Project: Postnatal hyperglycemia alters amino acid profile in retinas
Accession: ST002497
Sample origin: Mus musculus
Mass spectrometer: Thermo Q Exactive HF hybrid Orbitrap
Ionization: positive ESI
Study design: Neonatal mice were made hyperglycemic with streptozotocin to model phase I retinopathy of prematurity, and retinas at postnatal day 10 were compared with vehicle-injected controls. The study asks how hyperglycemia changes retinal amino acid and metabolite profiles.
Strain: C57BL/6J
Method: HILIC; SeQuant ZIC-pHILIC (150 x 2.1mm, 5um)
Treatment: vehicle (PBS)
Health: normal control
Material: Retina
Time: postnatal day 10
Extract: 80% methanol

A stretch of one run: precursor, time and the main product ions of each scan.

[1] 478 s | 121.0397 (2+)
121.040 / 1.000 | 93.045 / 0.691 | 66.035 / 0.175 | 56.548 / 0.020 | 51.274 / 0.015 | 50.586 / 0.014

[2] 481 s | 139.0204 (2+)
121.040 / 1.000 | 97.040 / 0.025 | 95.061 / 0.251 | 93.045 / 0.554 | 68.050 / 0.064 | 66.035 / 0.108

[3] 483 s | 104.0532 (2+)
86.060 / 0.024 | 61.011 / 1.000 | 56.050 / 0.401

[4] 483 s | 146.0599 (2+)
157.084 / 0.044 | 146.060 / 0.367 | 134.621 / 0.039 | 118.065 / 1.000 | 117.057 / 0.098 | 116.859 / 0.042 | 115.349 / 0.045 | 113.397 / 0.040 | 91.055 / 0.388 | 67.712 / 0.045

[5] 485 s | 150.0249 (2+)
133.032 / 0.672 | 104.053 / 1.000 | 102.055 / 0.246 | 87.027 / 0.086 | 85.029 / 0.024 | 84.045 / 0.027 | 74.061 / 0.074 | 74.024 / 0.059 | 61.011 / 0.636 | 56.050 / 0.997

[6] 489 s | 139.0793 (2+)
121.040 / 1.000 | 97.040 / 0.038 | 95.061 / 0.253 | 93.045 / 0.581 | 68.050 / 0.053 | 66.035 / 0.105

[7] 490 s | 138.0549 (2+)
138.055 / 1.000 | 110.060 / 0.068 | 96.045 / 0.027 | 94.066 / 0.143 | 93.058 / 0.032 | 92.050 / 0.058 | 91.040 / 0.130 | 89.042 / 0.019 | 65.039 / 0.017 | 63.018 / 0.097

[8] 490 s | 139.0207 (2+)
121.040 / 1.000 | 97.040 / 0.032 | 95.061 / 0.234 | 93.045 / 0.552 | 68.050 / 0.057 | 66.035 / 0.101

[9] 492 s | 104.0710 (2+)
104.071 / 0.035 | 86.061 / 0.057 | 61.011 / 1.000 | 57.034 / 0.020 | 56.050 / 0.429

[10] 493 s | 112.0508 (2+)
112.051 / 1.000 | 95.061 / 0.007 | 95.025 / 0.278 | 94.040 / 0.033 | 69.045 / 0.082 | 68.014 / 0.018 | 67.030 / 0.018 | 52.019 / 0.007

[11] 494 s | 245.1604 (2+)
245.161 / 1.000 | 214.119 / 0.084 | 175.108 / 0.116 | 158.081 / 0.134 | 157.097 / 0.112 | 115.087 / 0.075 | 113.055 / 0.260 | 112.051 / 0.356 | 71.061 / 0.142 | 70.066 / 0.254

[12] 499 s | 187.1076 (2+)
187.108 / 0.235 | 70.066 / 1.000

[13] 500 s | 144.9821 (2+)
144.982 / 0.070 | 121.966 / 1.000 | 109.413 / 0.044 | 100.528 / 0.045 | 87.723 / 0.052 | 84.835 / 0.038 | 77.320 / 0.046 | 76.455 / 0.039 | 66.378 / 0.039 | 62.930 / 0.598

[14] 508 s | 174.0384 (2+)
187.142 / 0.013 | 174.039 / 1.000 | 132.008 / 0.015 | 115.076 / 0.105 | 100.526 / 0.013 | 76.937 / 0.012 | 71.050 / 0.017 | 63.337 / 0.011 | 61.966 / 0.014 | 59.589 / 0.011

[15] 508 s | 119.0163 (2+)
126.654 / 0.072 | 119.017 / 0.373 | 84.515 / 0.078 | 77.006 / 0.917 | 75.027 / 0.090 | 74.991 / 0.484 | 73.029 / 1.000 | 62.634 / 0.071 | 55.019 / 0.097 | 50.022 / 0.065

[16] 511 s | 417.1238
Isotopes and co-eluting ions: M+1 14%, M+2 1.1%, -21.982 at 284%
417.121 / 0.023 | 266.075 / 0.678 | 211.988 / 0.169 | 211.963 / 0.063 | 174.039 / 1.000 | 134.033 / 0.174

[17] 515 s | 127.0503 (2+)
127.051 / 0.202 | 85.051 / 0.026 | 84.081 / 0.061 | 81.045 / 1.000

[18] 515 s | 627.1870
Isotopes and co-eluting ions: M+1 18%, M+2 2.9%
325.088 / 0.843 | 174.039 / 1.000

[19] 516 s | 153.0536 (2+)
136.034 / 1.000 | 135.030 / 0.116 | 129.049 / 0.246 | 128.046 / 0.094 | 111.039 / 0.756 | 111.032 / 0.104 | 110.055 / 0.099 | 110.035 / 0.410 | 82.040 / 0.096 | 55.030 / 0.145

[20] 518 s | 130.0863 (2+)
130.086 / 0.269 | 84.081 / 1.000 | 74.097 / 0.058 | 74.024 / 0.024 | 57.071 / 0.066 | 56.050 / 0.049

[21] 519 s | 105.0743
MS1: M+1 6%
105.074 / 0.160 | 59.069 / 1.000 | 58.066 / 0.330

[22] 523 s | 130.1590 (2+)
130.159 / 0.183 | 84.081 / 1.000 | 74.097 / 0.050 | 57.071 / 0.045 | 56.050 / 0.047

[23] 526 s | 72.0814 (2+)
72.081 / 0.646 | 57.058 / 0.241 | 56.050 / 0.058 | 55.055 / 1.000 | 53.039 / 0.042

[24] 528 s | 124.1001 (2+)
124.099 / 0.028 | 83.061 / 0.055 | 77.092 / 1.000 | 59.068 / 0.233

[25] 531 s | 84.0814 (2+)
99.870 / 0.018 | 88.357 / 0.018 | 84.081 / 1.000 | 73.905 / 0.017 | 67.055 / 0.021 | 56.050 / 0.218 | 55.055 / 0.021

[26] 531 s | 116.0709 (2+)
116.071 / 0.161 | 70.066 / 1.000

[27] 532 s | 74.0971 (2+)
74.097 / 1.000 | 74.061 / 0.020

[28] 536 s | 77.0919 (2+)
77.092 / 0.507 | 61.065 / 0.198 | 60.057 / 0.030 | 59.068 / 1.000 | 57.053 / 0.036

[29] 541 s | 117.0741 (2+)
117.074 / 0.226 | 71.069 / 1.000 | 70.066 / 0.279

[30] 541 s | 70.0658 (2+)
70.066 / 1.000 | 68.050 / 0.019

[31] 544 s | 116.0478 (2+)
70.066 / 1.000

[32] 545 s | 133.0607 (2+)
115.051 / 0.950 | 90.378 / 0.273 | 90.056 / 1.000 | 73.040 / 0.461 | 72.045 / 0.427

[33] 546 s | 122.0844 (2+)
122.085 / 0.210 | 75.076 / 1.000

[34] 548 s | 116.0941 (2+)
70.066 / 1.000

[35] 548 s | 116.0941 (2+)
70.066 / 1.000

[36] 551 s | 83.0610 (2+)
88.358 / 0.350 | 83.061 / 1.000 | 80.688 / 0.528 | 60.181 / 0.385 | 58.953 / 0.418 | 51.664 / 0.351

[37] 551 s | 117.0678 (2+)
71.069 / 1.000 | 70.066 / 0.287

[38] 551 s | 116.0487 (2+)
70.066 / 1.000

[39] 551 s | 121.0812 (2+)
121.081 / 0.232 | 75.076 / 0.110 | 74.079 / 0.168 | 74.073 / 1.000 | 62.656 / 0.022

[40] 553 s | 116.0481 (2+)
70.066 / 1.000

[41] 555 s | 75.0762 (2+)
75.076 / 1.000 | 73.060 / 0.013

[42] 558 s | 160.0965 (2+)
160.097 / 1.000 | 114.092 / 0.040 | 101.060 / 0.013 | 100.076 / 0.397 | 82.066 / 0.014 | 78.267 / 0.011 | 72.082 / 0.048 | 70.066 / 0.036 | 60.081 / 0.013 | 56.549 / 0.010

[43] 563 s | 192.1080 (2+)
192.108 / 0.098 | 174.085 / 0.733 | 156.074 / 0.186 | 145.100 / 1.000 | 130.068 / 0.282 | 127.076 / 0.220 | 114.073 / 0.039 | 101.070 / 0.206 | 98.078 / 0.530 | 57.053 / 0.026

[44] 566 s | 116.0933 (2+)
70.066 / 1.000

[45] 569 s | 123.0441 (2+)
123.044 / 0.316 | 105.045 / 0.073 | 95.050 / 1.000 | 80.050 / 0.028 | 77.039 / 0.061 | 53.039 / 0.100

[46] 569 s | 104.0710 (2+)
104.071 / 0.079 | 86.061 / 0.062 | 58.066 / 1.000 | 57.034 / 0.026

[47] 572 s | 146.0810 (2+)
146.081 / 0.473 | 128.071 / 0.040 | 100.076 / 1.000 | 87.045 / 0.166 | 82.066 / 0.083 | 60.082 / 0.102

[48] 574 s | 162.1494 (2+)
103.039 / 0.835 | 102.092 / 0.322 | 85.029 / 0.468 | 60.082 / 1.000 | 59.074 / 0.058 | 58.066 / 0.070 | 57.034 / 0.122

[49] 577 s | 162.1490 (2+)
103.039 / 0.820 | 102.092 / 0.389 | 85.029 / 0.493 | 60.081 / 1.000 | 59.074 / 0.077 | 58.066 / 0.097 | 57.034 / 0.160

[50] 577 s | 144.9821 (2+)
144.982 / 0.106 | 127.076 / 0.097 | 121.966 / 1.000 | 103.955 / 0.031 | 98.078 / 0.286 | 78.268 / 0.033 | 70.056 / 0.030 | 62.930 / 0.567 | 57.776 / 0.031 | 57.258 / 0.027

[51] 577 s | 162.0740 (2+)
103.039 / 0.890 | 102.092 / 0.373 | 85.029 / 0.496 | 60.081 / 1.000 | 59.074 / 0.068 | 58.066 / 0.078 | 57.034 / 0.161

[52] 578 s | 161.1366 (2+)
161.137 / 1.000 | 144.066 / 0.043 | 102.064 / 0.147 | 101.060 / 0.083 | 84.045 / 0.037 | 61.085 / 0.091 | 60.082 / 0.161 | 59.050 / 0.039 | 56.058 / 0.119 | 55.055 / 0.120

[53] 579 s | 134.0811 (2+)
134.081 / 0.146 | 116.107 / 0.073 | 116.070 / 0.099 | 98.097 / 0.189 | 98.060 / 0.059 | 90.056 / 0.054 | 88.755 / 0.049 | 88.076 / 1.000 | 70.066 / 0.474 | 62.346 / 0.052

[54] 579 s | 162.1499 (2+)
103.039 / 0.871 | 102.092 / 0.379 | 85.029 / 0.470 | 60.082 / 1.000 | 59.074 / 0.063 | 58.066 / 0.082 | 57.034 / 0.149

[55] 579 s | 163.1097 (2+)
104.043 / 0.836 | 103.095 / 0.423 | 103.039 / 0.659 | 102.092 / 0.181 | 86.032 / 0.456 | 85.029 / 0.354 | 61.085 / 0.728 | 60.081 / 1.000 | 58.038 / 0.142 | 57.034 / 0.149

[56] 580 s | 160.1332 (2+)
160.133 / 1.000 | 101.060 / 0.268 | 83.050 / 0.065 | 60.082 / 0.271 | 59.050 / 0.052 | 58.066 / 0.013 | 55.055 / 0.213

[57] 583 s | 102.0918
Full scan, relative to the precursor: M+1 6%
102.092 / 1.000 | 59.074 / 0.496 | 58.066 / 0.628

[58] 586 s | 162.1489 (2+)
103.039 / 0.966 | 102.092 / 0.293 | 85.029 / 0.254 | 60.082 / 1.000 | 57.034 / 0.045

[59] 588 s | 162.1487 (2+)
103.039 / 0.814 | 102.092 / 0.337 | 85.029 / 0.455 | 60.082 / 1.000 | 59.074 / 0.052 | 58.066 / 0.099 | 57.034 / 0.139

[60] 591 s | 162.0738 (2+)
103.039 / 0.834 | 102.092 / 0.383 | 85.029 / 0.507 | 60.081 / 1.000 | 59.074 / 0.080 | 58.066 / 0.095 | 57.034 / 0.155

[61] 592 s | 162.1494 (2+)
103.039 / 0.863 | 102.092 / 0.354 | 85.029 / 0.453 | 60.082 / 1.000 | 59.074 / 0.072 | 58.066 / 0.077 | 57.034 / 0.148

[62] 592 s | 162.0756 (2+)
103.039 / 0.837 | 102.092 / 0.347 | 85.029 / 0.453 | 60.082 / 1.000 | 59.074 / 0.073 | 58.066 / 0.076 | 57.034 / 0.131

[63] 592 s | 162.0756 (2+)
103.039 / 0.831 | 102.092 / 0.358 | 85.029 / 0.490 | 60.082 / 1.000 | 59.074 / 0.066 | 58.066 / 0.082 | 57.034 / 0.136

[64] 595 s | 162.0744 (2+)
103.039 / 0.845 | 102.092 / 0.366 | 85.029 / 0.466 | 60.082 / 1.000 | 59.074 / 0.067 | 58.066 / 0.076 | 57.034 / 0.162

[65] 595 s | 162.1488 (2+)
103.039 / 0.813 | 102.092 / 0.333 | 85.029 / 0.359 | 60.082 / 1.000 | 59.074 / 0.029 | 58.066 / 0.057 | 57.034 / 0.123

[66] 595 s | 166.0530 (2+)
166.053 / 0.166 | 149.027 / 0.149 | 124.088 / 0.034 | 120.081 / 0.065 | 102.055 / 0.128 | 75.027 / 0.231 | 74.024 / 1.000 | 56.050 / 0.353

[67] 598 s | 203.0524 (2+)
215.801 / 0.124 | 203.053 / 0.630 | 197.371 / 0.025 | 70.066 / 1.000

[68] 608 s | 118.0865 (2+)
118.087 / 0.204 | 115.399 / 0.030 | 100.076 / 0.324 | 87.045 / 1.000 | 82.066 / 0.054 | 72.081 / 0.137 | 69.034 / 0.198 | 62.208 / 0.025 | 54.670 / 0.026 | 52.579 / 0.026

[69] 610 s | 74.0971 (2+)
89.118 / 0.011 | 87.355 / 0.010 | 74.097 / 1.000 | 58.849 / 0.012 | 57.071 / 0.017 | 57.034 / 0.011 | 51.148 / 0.010

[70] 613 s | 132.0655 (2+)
132.066 / 0.299 | 114.055 / 0.036 | 86.097 / 0.049 | 86.061 / 1.000 | 78.266 / 0.021 | 68.050 / 0.052 | 58.066 / 0.076

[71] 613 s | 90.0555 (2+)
90.055 / 0.869 | 78.267 / 0.150 | 72.082 / 1.000 | 70.066 / 0.151 | 62.137 / 0.114

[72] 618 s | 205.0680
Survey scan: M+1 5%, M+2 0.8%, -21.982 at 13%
205.068 / 1.000 | 188.071 / 0.018 | 157.078 / 0.018 | 88.356 / 0.013 | 51.291 / 0.016 | 50.284 / 0.013

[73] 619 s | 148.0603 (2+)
166.386 / 0.068 | 157.080 / 0.074 | 137.352 / 0.065 | 134.949 / 0.073 | 127.911 / 0.092 | 102.055 / 1.000 | 93.095 / 0.080 | 58.636 / 0.066 | 56.050 / 0.522 | 53.591 / 0.085

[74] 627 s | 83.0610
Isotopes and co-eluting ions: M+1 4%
83.061 / 1.000 | 62.117 / 0.382 | 51.604 / 0.481 | 51.291 / 0.476

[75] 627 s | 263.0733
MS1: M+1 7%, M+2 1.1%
263.074 / 1.000 | 245.061 / 0.010 | 230.114 / 0.008 | 214.137 / 0.073 | 170.028 / 0.019 | 142.032 / 0.017 | 60.067 / 0.008

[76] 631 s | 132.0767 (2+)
132.077 / 0.613 | 90.056 / 1.000 | 87.056 / 0.037 | 86.061 / 0.127 | 68.050 / 0.055

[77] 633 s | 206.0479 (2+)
216.924 / 0.099 | 206.048 / 0.613 | 189.022 / 0.184 | 188.038 / 0.187 | 160.043 / 0.097 | 142.032 / 1.000 | 85.029 / 0.159 | 84.045 / 0.233 | 80.050 / 0.197 | 58.996 / 0.214

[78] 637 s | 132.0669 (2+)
114.067 / 0.022 | 90.056 / 1.000 | 87.056 / 0.037 | 86.061 / 0.093 | 68.050 / 0.048

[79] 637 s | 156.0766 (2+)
156.077 / 0.279 | 110.072 / 1.000 | 95.061 / 0.074 | 93.045 / 0.088 | 83.061 / 0.164 | 82.053 / 0.046 | 56.050 / 0.021

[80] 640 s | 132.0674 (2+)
114.067 / 0.023 | 90.056 / 1.000 | 87.056 / 0.039 | 86.061 / 0.070 | 68.050 / 0.033

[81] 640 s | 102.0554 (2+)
102.056 / 0.096 | 84.045 / 0.064 | 58.066 / 0.024 | 56.050 / 1.000

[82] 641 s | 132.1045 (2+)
114.067 / 0.023 | 90.056 / 1.000 | 87.056 / 0.036 | 86.061 / 0.056 | 68.050 / 0.026

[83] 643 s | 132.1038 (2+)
114.066 / 0.029 | 90.056 / 1.000 | 87.056 / 0.031 | 86.061 / 0.043

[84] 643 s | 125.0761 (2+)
115.402 / 0.039 | 107.066 / 0.220 | 84.045 / 0.039 | 82.896 / 0.043 | 78.068 / 1.000 | 64.049 / 0.034 | 61.078 / 0.038 | 60.057 / 0.692 | 55.527 / 0.037 | 52.922 / 0.035

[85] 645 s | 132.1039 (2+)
114.067 / 0.025 | 90.056 / 1.000 | 87.056 / 0.037 | 86.061 / 0.041

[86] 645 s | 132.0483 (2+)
114.067 / 0.022 | 90.056 / 1.000 | 87.056 / 0.037 | 86.061 / 0.039

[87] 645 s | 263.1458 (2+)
217.298 / 0.025 | 132.077 / 1.000 | 90.056 / 0.131

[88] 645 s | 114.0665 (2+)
133.125 / 0.026 | 114.067 / 1.000 | 104.817 / 0.026 | 91.728 / 0.026 | 86.072 / 0.175 | 75.522 / 0.025 | 72.045 / 0.036 | 68.050 / 0.192 | 59.881 / 0.026

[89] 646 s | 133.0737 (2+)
115.070 / 0.029 | 91.059 / 1.000 | 90.056 / 0.546 | 88.059 / 0.035 | 87.064 / 0.034 | 69.054 / 0.021

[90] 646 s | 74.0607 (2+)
74.061 / 0.776 | 57.034 / 0.521 | 56.050 / 1.000

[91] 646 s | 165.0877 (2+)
165.088 / 0.378 | 118.079 / 1.000 | 102.072 / 0.072 | 100.056 / 0.120 | 89.068 / 0.178 | 88.061 / 0.053 | 60.057 / 0.036

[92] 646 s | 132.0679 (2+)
114.067 / 0.021 | 90.056 / 1.000 | 87.056 / 0.038 | 86.061 / 0.026

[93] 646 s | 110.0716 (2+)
110.072 / 1.000 | 93.045 / 0.513 | 83.061 / 0.703 | 82.303 / 0.023 | 82.053 / 0.038 | 81.045 / 0.062 | 69.045 / 0.030 | 64.531 / 0.023 | 56.050 / 0.221 | 52.809 / 0.024

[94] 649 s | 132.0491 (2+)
114.067 / 0.021 | 90.055 / 1.000 | 87.056 / 0.041

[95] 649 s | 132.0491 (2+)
114.066 / 0.024 | 90.056 / 1.000 | 87.056 / 0.035

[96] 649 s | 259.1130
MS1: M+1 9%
259.113 / 0.669 | 216.256 / 0.085 | 125.000 / 0.175 | 105.111 / 1.000 | 104.107 / 0.623 | 98.985 / 0.141 | 87.100 / 0.141 | 86.097 / 0.093 | 61.085 / 0.061 | 60.082 / 0.110

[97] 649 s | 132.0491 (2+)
114.067 / 0.026 | 90.056 / 1.000 | 87.056 / 0.035

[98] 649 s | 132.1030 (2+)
114.067 / 0.022 | 90.056 / 1.000 | 87.056 / 0.038

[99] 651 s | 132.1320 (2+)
114.066 / 0.023 | 90.056 / 1.000 | 87.056 / 0.036

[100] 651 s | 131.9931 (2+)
114.067 / 0.025 | 90.055 / 1.000 | 87.056 / 0.037

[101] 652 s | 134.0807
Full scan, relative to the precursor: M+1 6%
134.081 / 0.730 | 92.060 / 1.000 | 91.059 / 0.156 | 90.056 / 0.025

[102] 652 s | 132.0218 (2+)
114.067 / 0.025 | 90.056 / 1.000 | 87.056 / 0.038

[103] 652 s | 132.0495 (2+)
114.067 / 0.024 | 90.056 / 1.000 | 87.056 / 0.045

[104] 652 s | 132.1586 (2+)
90.055 / 1.000 | 87.056 / 0.031

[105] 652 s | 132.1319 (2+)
114.067 / 0.026 | 90.056 / 1.000 | 87.056 / 0.041

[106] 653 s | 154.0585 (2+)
173.484 / 0.021 | 154.059 / 0.072 | 136.048 / 1.000 | 100.529 / 0.021 | 93.594 / 0.023 | 74.234 / 0.021 | 67.574 / 0.022 | 66.878 / 0.020 | 57.326 / 0.022

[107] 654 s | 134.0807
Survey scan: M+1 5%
134.081 / 0.700 | 92.060 / 1.000 | 91.059 / 0.145

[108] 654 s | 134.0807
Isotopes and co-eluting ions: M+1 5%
134.081 / 0.730 | 92.060 / 1.000 | 91.059 / 0.151

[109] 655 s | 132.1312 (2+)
90.056 / 1.000 | 87.056 / 0.041

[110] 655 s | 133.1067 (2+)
115.070 / 0.033 | 91.059 / 1.000 | 90.056 / 0.564 | 88.059 / 0.031

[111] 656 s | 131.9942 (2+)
90.056 / 1.000 | 87.056 / 0.036

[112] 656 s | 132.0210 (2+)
114.067 / 0.023 | 90.056 / 1.000 | 87.056 / 0.039

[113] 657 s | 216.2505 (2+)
211.252 / 0.751 | 211.226 / 1.000 | 186.930 / 0.107 | 96.899 / 0.090 | 65.898 / 0.077 | 65.183 / 0.076 | 53.942 / 0.071 | 50.887 / 0.087

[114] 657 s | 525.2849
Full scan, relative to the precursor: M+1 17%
394.216 / 0.081 | 263.146 / 0.733 | 216.259 / 0.046 | 132.077 / 1.000 | 90.056 / 0.305

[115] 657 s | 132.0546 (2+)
114.067 / 0.023 | 90.056 / 1.000 | 87.056 / 0.034

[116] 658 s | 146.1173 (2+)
146.117 / 0.105 | 130.912 / 0.021 | 115.407 / 0.020 | 87.045 / 1.000 | 78.267 / 0.020 | 60.081 / 0.065

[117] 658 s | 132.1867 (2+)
114.067 / 0.025 | 90.055 / 1.000 | 87.056 / 0.039

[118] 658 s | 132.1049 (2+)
90.056 / 1.000 | 87.056 / 0.040
